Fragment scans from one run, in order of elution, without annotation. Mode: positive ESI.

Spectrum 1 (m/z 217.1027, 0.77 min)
strong (>30%): 217.1034
medium (5-30%): 86.0970 90.0571 110.0703 117.0751 125.9601 132.0876 155.0430 162.1145 167.0117 172.0889 173.1288 174.0959 185.0386 197.1080 199.0532 199.0954 201.1152

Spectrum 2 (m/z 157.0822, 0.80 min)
strong (>30%): 157.0827
medium (5-30%): 97.0617 112.0833 121.0955 123.0442 129.0522 134.0150 139.0715 139.1114 140.0714 141.0536

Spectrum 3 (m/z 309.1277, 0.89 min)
strong (>30%): 309.1304
medium (5-30%): 110.0745 122.0925 125.0923 137.0964 157.1056 165.0540 167.0675 178.0203 185.0821 192.0828 228.0004 232.0719 245.0105 263.0200 266.1264 293.1873 307.1672

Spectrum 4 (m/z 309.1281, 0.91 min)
strong (>30%): 309.1310
medium (5-30%): 114.0866 120.0809 122.1003 167.0713 177.0325 177.0720 177.1232 178.0175 180.0853 195.0504 203.0633 219.0510 225.0901 278.8678 290.1606 291.2127 307.1396

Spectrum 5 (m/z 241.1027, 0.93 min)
strong (>30%): 99.0416 158.1158 223.0154 241.1033
medium (5-30%): 85.0655 115.0757 119.0835 130.0542 141.0868 142.0512 176.1042 177.0914 181.1237 195.0421 215.0724 218.0441 223.0749 239.1977

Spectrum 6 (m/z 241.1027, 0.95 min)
strong (>30%): 241.1033
medium (5-30%): 93.0700 95.0865 132.0949 156.0742 162.0719 179.1434 180.0989 182.0686 197.1338 206.0942 206.2000 215.0231 219.9984 224.1651 225.1428 227.0786

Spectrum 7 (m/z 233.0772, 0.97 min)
strong (>30%): 233.0760
medium (5-30%): 85.0261 87.1055 102.0510 157.0487 165.0110 173.0733 175.1123 179.1089 186.1136 188.0749 188.1182 189.0073 189.0292 192.0779 205.0152 215.0875 217.1456

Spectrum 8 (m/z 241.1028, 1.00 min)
strong (>30%): 113.0595 143.1024 161.1327 241.1031
medium (5-30%): 85.0619 105.0235 122.0685 126.0991 134.0867 177.1631 179.0661 190.1231 197.0779 197.1198 223.1614 225.0724 225.1859 237.0070

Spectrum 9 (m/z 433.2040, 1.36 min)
strong (>30%): 188.0712 205.0960
medium (5-30%): 143.0762 146.0572 189.0725 206.1008 207.0895 230.1166 233.0793 241.0990 246.9286 251.0199 251.0639 251.0943 257.0762 261.1055 303.0873 336.1444

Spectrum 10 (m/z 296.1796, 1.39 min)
strong (>30%): 183.0997
medium (5-30%): 97.0911 114.0928 116.0707 143.1029 169.1186 182.0790 183.1284 184.0989 201.0476 203.1028 219.0743 219.1391 219.9920 232.0294 239.0250 261.1758 296.1820

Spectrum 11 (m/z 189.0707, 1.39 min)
strong (>30%): 118.0651 146.0604 147.0596 170.0598 189.0745
medium (5-30%): 99.0415 115.0435 127.0443 132.0442 143.0699 144.0610 144.0811 146.0352 162.0031 169.0849 172.0629

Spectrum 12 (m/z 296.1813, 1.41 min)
strong (>30%): 183.0987 184.0993
medium (5-30%): 110.0723 136.0885 139.0502 178.0145 183.0604 208.9951 231.1109 239.0279 239.0802 247.0813 251.0886 255.1187 263.2458 275.0427 278.1395

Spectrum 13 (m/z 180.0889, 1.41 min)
strong (>30%): 105.0354 133.0989 142.0628 147.0235 161.9675 162.0816 163.0708 164.0677 171.0872 180.0876
medium (5-30%): 175.8608

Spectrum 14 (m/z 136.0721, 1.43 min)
strong (>30%): 91.0543 136.0707
medium (5-30%): 91.0748 116.9696 119.0496

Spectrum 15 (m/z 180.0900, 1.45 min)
strong (>30%): 119.0835 124.0508 125.0545 127.0040 142.0630 144.0997 163.1128 171.0770 180.0906

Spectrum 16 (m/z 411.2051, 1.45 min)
strong (>30%): 183.0970
medium (5-30%): 110.0683 156.0791 176.0751 176.1121 182.0629 184.1066 195.1199 203.0264 223.1492 229.1166 230.0831 230.1224 248.1107 249.1006 249.1426 251.0720 394.2037

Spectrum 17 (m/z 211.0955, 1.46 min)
strong (>30%): 149.0583 167.0944 211.0918
medium (5-30%): 87.0421 123.0759 150.0639 151.0007 151.0742 169.1213 171.0797 182.0576 187.9761

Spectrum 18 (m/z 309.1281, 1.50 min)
strong (>30%): 309.1298
medium (5-30%): 99.0435 120.0808 127.1094 154.0800 166.0852 197.0859 223.1049 225.0062 225.1108 226.1428 247.0628 253.0714 256.0932 278.1596 289.0691 292.1328 299.0508

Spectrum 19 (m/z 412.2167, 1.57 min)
strong (>30%): 110.0689 156.0755 212.1063 315.1445 407.1887 412.2200
medium (5-30%): 139.0596 207.1069 211.1474 222.0851 226.1067 240.1191 267.1148 328.1697 394.2087 395.2090 397.1683 404.2243

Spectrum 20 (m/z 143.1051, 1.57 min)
strong (>30%): 125.1005 143.1044
medium (5-30%): 97.0675 97.0989 107.0858 125.0565

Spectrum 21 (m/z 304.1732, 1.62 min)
strong (>30%): 113.0602
medium (5-30%): 93.0700 97.1031 127.0513 137.0617 157.0984 177.0359 193.0505 271.1962 275.1493 276.1312 285.0276 287.1530 288.1494 288.1832
weak (<5%): 262.0557

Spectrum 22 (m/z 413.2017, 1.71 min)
strong (>30%): 110.0717 156.0733 250.0809 395.1919 396.2036 413.2020
medium (5-30%): 93.0698 151.0643 204.1742 225.1526 240.1471 251.0637 255.0871 267.1065 319.1702 367.1510 369.1188 394.2295

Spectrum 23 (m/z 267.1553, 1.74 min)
strong (>30%): 267.1534
medium (5-30%): 99.0911 108.0883 112.1211 133.9666 153.1002 165.0975 171.0796 180.0879 195.1004 209.0405 221.1426 249.1425 250.1494

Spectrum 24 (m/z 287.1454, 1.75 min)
strong (>30%): 113.0604
medium (5-30%): 116.0690 123.0449 141.0489 173.0911 175.1145 181.0647 182.0468 187.1033 202.2240 242.0489 247.1662 261.0697 265.0457 267.2713 268.0304 269.1793

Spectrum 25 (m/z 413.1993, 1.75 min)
strong (>30%): 110.0717 156.0754 311.1019 395.1952 413.1995
medium (5-30%): 117.0946 120.0830 144.0662 149.0590 151.0325 178.0934 179.1190 215.0840 229.1535 249.0788 255.0808 351.1312 396.1942

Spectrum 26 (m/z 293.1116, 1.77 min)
strong (>30%): 136.0747 166.0610 182.0776 247.1061 293.1117
medium (5-30%): 87.0439 97.0637 120.0830 147.0406 163.0721 164.0705 167.0737 205.1001 215.0110 218.0880 220.0747 239.1390 265.0717

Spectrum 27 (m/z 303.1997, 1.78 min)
strong (>30%): 113.0596 303.2002
medium (5-30%): 113.1187 131.1010 158.0932 169.9848 171.1109 173.1410 175.1153 177.0224 184.0814 191.1072 204.1374 226.1510 244.1231 269.1664 275.0862 280.0663

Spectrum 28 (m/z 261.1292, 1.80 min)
strong (>30%): 261.1300
medium (5-30%): 113.0586 149.0981 167.1048 183.0569 226.1251 244.1239
weak (<5%): 86.0972 123.0428 126.9839 141.0868 143.1070 209.1587 225.1622 227.1294 235.1372 243.0571 249.0202

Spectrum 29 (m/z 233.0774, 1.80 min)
strong (>30%): 107.0886 233.0778
medium (5-30%): 101.0614 111.0442 120.0809 155.0086 155.0681 169.0851 173.0834 178.9727 181.0862 192.0886 199.1048 208.0140 214.9265 217.0927 217.1306 218.1500

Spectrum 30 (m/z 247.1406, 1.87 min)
strong (>30%): 188.0692
medium (5-30%): 118.0644 129.0683 131.0715 144.0808 146.0596 152.9921 153.0808 174.0990 174.1253 181.0650 187.1364 189.0495 189.0723 203.0238 229.1449 230.1469 247.1429

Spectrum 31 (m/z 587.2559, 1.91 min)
strong (>30%): 313.1145 587.2543
medium (5-30%): 139.0456 199.0280 201.0475 209.0634 254.0829 297.1443 310.1410 312.1538 313.1609 315.1133 327.1497 364.1501 378.1676 452.1820 511.7079 572.6523

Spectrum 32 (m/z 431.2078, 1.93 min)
strong (>30%): 183.0435 201.0526 257.1485 275.1604
medium (5-30%): 111.0808 129.0625 130.0498 147.0740 173.0483 185.0209 219.0629 258.1530 258.1782 269.0759 276.1636 286.1507 329.1094 415.1073

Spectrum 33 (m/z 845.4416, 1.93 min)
strong (>30%): 297.1410
medium (5-30%): 257.1473 275.1588 276.1610 298.1436 571.2936 587.2598 588.2616
weak (<5%): 111.0806 169.0560 183.0432 258.1493 280.1149 401.1162 501.1875

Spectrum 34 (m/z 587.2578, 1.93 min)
strong (>30%): 313.1160
medium (5-30%): 201.1236 209.1553 279.1334 296.1543 309.1197 310.1267 311.1692 313.1678 314.1138 314.2083 316.1316 316.1769 329.1227 342.2944 466.3504 569.2305 584.3583

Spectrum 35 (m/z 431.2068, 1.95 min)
strong (>30%): 130.0499 183.0467 201.0555 257.1497 275.1586
medium (5-30%): 111.0774 129.0659 147.0748 221.0391 221.0953 245.0466 258.1501 269.0716 276.1590 286.1054 289.1116 373.1029 415.1185

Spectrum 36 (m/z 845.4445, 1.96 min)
strong (>30%): 297.1425
medium (5-30%): 257.1504 275.1590 276.1622 298.1455 571.2926 572.2936 587.2587 588.2642
weak (<5%): 299.1458

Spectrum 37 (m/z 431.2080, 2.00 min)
strong (>30%): 257.1484 275.1603
medium (5-30%): 111.0790 116.0048 129.0683 129.1113 130.0522 183.0446 201.0554 221.0867 228.1031 240.1272 268.0963 276.1258 307.1329 310.1058 331.1211 415.1175

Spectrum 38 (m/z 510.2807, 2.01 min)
strong (>30%): 257.1483 275.1601
medium (5-30%): 111.0810 129.0670 130.0500 147.0756 236.1296 240.1228 258.1511 276.1632
weak (<5%): 122.0262 277.1640

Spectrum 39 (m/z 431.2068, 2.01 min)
strong (>30%): 219.0647 257.1501 275.1611
medium (5-30%): 111.0811 129.0669 147.0764 166.0534 183.0420 185.0217 201.0542 233.0766 240.1252 245.0439 286.1024 311.0960 329.1203 373.1026 415.1143

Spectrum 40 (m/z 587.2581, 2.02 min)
strong (>30%): 297.1410 313.1144 587.2543
medium (5-30%): 111.0777 201.0553 205.0432 227.0273 253.0779 279.1328 309.0901 310.1381 311.1099 311.1930 314.1122 327.1357 384.1292 415.1322 501.1678

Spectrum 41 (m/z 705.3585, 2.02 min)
strong (>30%): 111.0803 257.1463 275.1590 501.1891 587.2590
medium (5-30%): 111.0651 240.1208 258.0788 258.1551 269.0758 276.1637 297.1370 310.1107 329.1110 459.1781 502.1917 587.1880 588.2665

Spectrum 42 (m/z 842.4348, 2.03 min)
strong (>30%): 297.1400 587.2587
medium (5-30%): 129.0704 183.0451 231.0478 257.1481 275.1588 279.1316 293.0955 310.0817 319.1348 336.0857 373.0965 495.7612 501.1886 502.1943 571.2933 588.2704

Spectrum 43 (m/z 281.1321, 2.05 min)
strong (>30%): 162.0212 164.0200 262.1089 263.1129 281.1340
medium (5-30%): 113.0587 116.0135 144.0101 146.0037 146.0230 159.0845 163.0056 163.0276 230.0856 245.0943 264.1025 264.1900 273.1533

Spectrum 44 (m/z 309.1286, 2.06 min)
strong (>30%): 309.1306
medium (5-30%): 110.0776 140.8595 170.1091 196.1110 207.0667 225.9418 229.0537 247.0248 290.7131 291.0867 291.1615 292.1410 293.2142 299.1054 299.1502
weak (<5%): 205.0884 243.1092

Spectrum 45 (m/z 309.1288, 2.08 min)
strong (>30%): 309.1290
medium (5-30%): 84.0764 115.0434 130.0652 143.1186 161.0816 167.0915 189.0914 252.1721 263.0939 265.0875 289.1364 290.2007 293.1597
weak (<5%): 231.1684 234.1270 291.1344 293.1222

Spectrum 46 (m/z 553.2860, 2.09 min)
strong (>30%): 257.1483 262.1163 275.1599 279.1347
medium (5-30%): 162.0215 191.1040 197.1136 240.1104 244.0946 263.1230 267.1081 275.1228 275.2045 276.1573 344.1576 405.2258 445.0238 543.4490

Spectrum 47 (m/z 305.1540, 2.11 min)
strong (>30%): 305.1569
medium (5-30%): 86.1017 113.0594 137.0608 138.0637
weak (<5%): 84.0838 87.0551 147.0719 151.0373 171.1104 199.1011 200.1788 205.0659 252.1471 260.1951 265.1267 286.1790 287.1761

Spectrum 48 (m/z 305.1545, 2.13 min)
strong (>30%): 305.1568
medium (5-30%): 113.0590 137.0595 169.0953
weak (<5%): 94.0425 129.0002 129.1012 134.0980 138.0632 159.0511 166.0944 173.0859 173.1278 241.0818 253.0999 268.1608 280.0794 287.1244

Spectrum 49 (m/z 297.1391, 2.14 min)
strong (>30%): 297.1414
medium (5-30%): 84.0820 104.0947 112.1211 119.0486 123.0825 133.0646 136.0759 137.0724 179.0950 183.0961 219.0655 243.1003 256.1219 265.1592 277.1244 278.0966 280.2027

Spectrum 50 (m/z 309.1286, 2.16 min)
strong (>30%): 309.1315
medium (5-30%): 100.0807 114.0652 123.0250 125.0900 154.0602 169.1056 176.1251 196.9153 201.1294 237.1413 253.0966 267.1148 273.1833 281.0900 285.0975 288.1386 307.1042

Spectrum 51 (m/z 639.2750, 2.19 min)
strong (>30%): 179.0482 293.1528
medium (5-30%): 162.0216 294.1556
weak (<5%): 97.1002 163.0259 180.0500 295.1520 296.1533

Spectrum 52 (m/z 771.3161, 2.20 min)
strong (>30%): 179.0480 293.1530
medium (5-30%): 162.0211 294.1569 295.1504
weak (<5%): 180.0477

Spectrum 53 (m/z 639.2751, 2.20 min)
strong (>30%): 179.0485 293.1531
medium (5-30%): 162.0220 180.0499 294.1554 295.1502
weak (<5%): 76.0227 115.1115 181.0491 206.0514

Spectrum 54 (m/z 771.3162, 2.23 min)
strong (>30%): 179.0482 293.1517
medium (5-30%): 162.0199 180.0568 181.0446 294.1521 295.1566 520.8625
weak (<5%): 97.0951 115.1120 129.0975 185.0904 267.0533 297.1324 308.1045 354.1719 499.1475 531.2170

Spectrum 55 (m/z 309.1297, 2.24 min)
strong (>30%): 309.1322
medium (5-30%): 99.1268 137.0942 164.0935 167.0706 195.0838 223.0956 225.1080 251.1238 256.0902 257.1941 272.9500 273.1375 291.1282 295.9870 299.0786 307.1221
weak (<5%): 249.1113

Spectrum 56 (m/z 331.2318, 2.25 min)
strong (>30%): 137.0594 167.0708 331.2343
medium (5-30%): 99.0554 106.0462 133.0990 137.0346 138.0916 149.0591 183.0369 186.0941 200.1048 203.1474 205.1154 215.1395 225.1584 226.1472 255.0975

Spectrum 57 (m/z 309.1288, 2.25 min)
strong (>30%): 309.1296
medium (5-30%): 99.0455 114.0886 133.0508 162.0742 165.0540 175.1355 181.0432 183.1474 185.0822 189.1230 194.0808 200.9884 202.0485 233.0862 238.9605 267.0564 293.1602

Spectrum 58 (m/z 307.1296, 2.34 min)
strong (>30%): 162.0209 307.1300
medium (5-30%): 86.9901 105.0682 107.0844 116.0261 120.0838 133.0462 133.0715 151.0472 169.0849 171.0952 179.0522 245.1352 269.1237 292.1197 295.7984 304.0305

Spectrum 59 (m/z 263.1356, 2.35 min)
strong (>30%): 116.0634 120.0823 263.1353
medium (5-30%): 86.0990 99.0831 121.0802 172.0578 185.1309 187.0815 191.0630 192.0801 195.1142 202.0824 221.0537 227.1292 244.1478 245.1227 247.0816

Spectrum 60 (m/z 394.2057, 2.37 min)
strong (>30%): 110.0732 156.0765 239.1374 394.2081
medium (5-30%): 95.0630 111.0803 128.1056 130.0506 157.0807 163.0746 166.1278 167.0557 176.0803 211.1299 240.1425 248.1108 251.1224 266.1236

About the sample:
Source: Homo sapiens
MS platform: maXis
Study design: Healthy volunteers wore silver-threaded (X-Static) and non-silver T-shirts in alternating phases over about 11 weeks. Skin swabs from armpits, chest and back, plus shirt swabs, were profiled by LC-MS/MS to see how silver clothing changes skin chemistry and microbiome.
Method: reverse phase C18, positive ESI, Maxis Impact II
Clinical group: healthy
Material: skin swab, armpit
Time: Week 3
Study: Lululemon clothes study
